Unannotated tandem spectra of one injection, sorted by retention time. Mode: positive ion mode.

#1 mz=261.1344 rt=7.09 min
        mass        Abund
=========================
     261.133          999
     245.152          170
     217.772          150
     197.003          130
     238.941          128
     102.929          126
     163.114          122
     206.944          122
     152.951          120
     234.105          120
     166.071          118
     259.170          116
     216.078          110
     228.070          110
     253.090          110
     230.992          108
     130.940          106
     259.125          104
     173.012          102
     189.163           98
     203.193           98
     217.158           98

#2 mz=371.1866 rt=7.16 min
        mass        Abund
=========================
     293.016          999
     265.128          955
     147.120          940
     318.992          911
     327.388          911
     248.978          896
     226.034          881
     244.075          852
     273.225          852
     336.205          852
     329.220          838
     303.190          823
     243.926          808
     286.939          808
     347.985          808
     333.935          793
     253.974          779
     345.378          779
     371.185          779

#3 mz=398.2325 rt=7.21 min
        mass        Abund
=========================
     257.210          999
     355.186          197
     254.107          156
     252.966          154
     291.934          147
     377.999          143
     396.321          143
     358.897          141
     280.997          138
     363.189          138
     367.003          134
     284.165          130
     329.849          130
     117.958          125
     186.985          125
     258.206          125
     320.148          125
     173.023          123
     326.201          123
     393.969          121
     165.159          119
     278.936          119

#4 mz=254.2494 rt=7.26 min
        mass        Abund
=========================
     254.248          999
     222.068          143
     100.075          121
     224.988          116
     162.043          114
     224.114          114
     240.075          111
     252.144           99
     131.001           97
     156.892           93
     221.115           90
     105.066           88
     133.103           88
     240.050           86
     171.000           81
     247.107           76
     213.962           71
     230.934           71
     222.113           69
     167.078           67
     211.095           60
     195.906           59

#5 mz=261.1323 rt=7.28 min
        mass        Abund
=========================
     261.130          999
     188.100          162
     203.120          157
     120.023          142
     231.104          142
     168.982          135
     234.999          135
     133.101          131
     157.041          126
     138.987          122
     223.191          120
     238.954          120
     245.152          117
     145.061          115
     259.163          115
     216.031          111
     223.819          106
     243.176          104
     196.938          102
     223.046          102
     220.938           97
     136.930           86

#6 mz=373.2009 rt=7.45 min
        mass        Abund
=========================
     348.002          999
     373.196          902
     149.011          638
     320.997          583
     339.002          527
     235.927          500
     309.155          479
     167.943          472
     201.088          472
     274.285          472
     349.001          472
     312.926          458
     309.990          451
     346.985          451
     353.960          444
     237.013          430
     259.901          430
     334.179          430
     355.966          430
     149.955          423
     286.876          423
     187.015          416

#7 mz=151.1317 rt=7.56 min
        mass        Abund
=========================
     135.104          999
     134.096          356
     151.131          209
     136.106          118
     120.079          107
     149.116           51
     137.109           30
     107.074           29
      91.055           29
     122.091           28
     121.081           28
     106.062           27
     128.021           27
     119.070           25
     133.089           24
     132.008           23
      93.066           22
     115.065           22
     148.114           21

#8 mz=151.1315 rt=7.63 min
        mass        Abund
=========================
     135.104          999
     134.096          481
     151.131          360
     136.107          172
     120.080          134
     121.083           78
     105.032           59
     148.118           54
     133.089           49
     118.064           45
     132.002           32
     122.095           29
     132.084           29
     107.074           27
     106.064           27
     147.002           26
     137.114           24
     117.069           23
     124.013           23
      94.065           23
     119.072           22
     108.078           21

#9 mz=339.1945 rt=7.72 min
        mass        Abund
=========================
     339.193          999
     246.969          159
     225.080          141
     246.944          135
     188.032          130
     146.103          128
     337.175          128
     237.090          126
     174.979          123
     167.995          121
     174.895          119
     250.103          119
     119.081          117
     193.964          117
     215.931          117
     269.942          117
     337.106          117
     211.092          112
     252.184          110
     207.133          105
     322.220          105
     157.103          101

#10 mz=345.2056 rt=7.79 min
        mass        Abund
=========================
     345.203          999
     343.195          183
     343.219          123
     253.936          109
     278.036          107
     184.947          104
     291.098          104
     163.072          103
     260.983          101
     257.028          100
     343.288           96
     241.158           93
     164.924           89
     330.261           89
     342.205           87
     100.950           85
     198.968           82
     105.032           81
     303.148           81
     169.106           79
     174.989           79
     185.131           79

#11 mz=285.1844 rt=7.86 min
        mass        Abund
=========================
     285.183          999
     171.965          179
     244.079          152
     242.973          150
     182.111          146
     107.050          144
     268.313          140
     263.081          138
     115.080          131
     247.130          131
     183.117          125
     193.098          125
     179.083          123
     283.163          119
      98.976          117
     173.128          108
     175.032          108
     229.115          108
     254.056          106
     280.940           96
     195.105           90
     222.102           88

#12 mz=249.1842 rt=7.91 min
        mass        Abund
=========================
     249.181          999
     234.111          183
     140.073          176
     223.028          164
     223.004          155
      97.104          150
     131.085          148
     145.070          139
     201.983          139
     233.196          132
     212.976          120
     118.881          118
     119.083          118
     202.964          116
     206.932          116
     140.913          106
     224.943          104
     186.947          102
     214.839          102
     139.003           99
     211.055           95
     233.229           95

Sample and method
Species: Fusobacterium nucleatum
MS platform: maXis
Material: biofilm extract
Study: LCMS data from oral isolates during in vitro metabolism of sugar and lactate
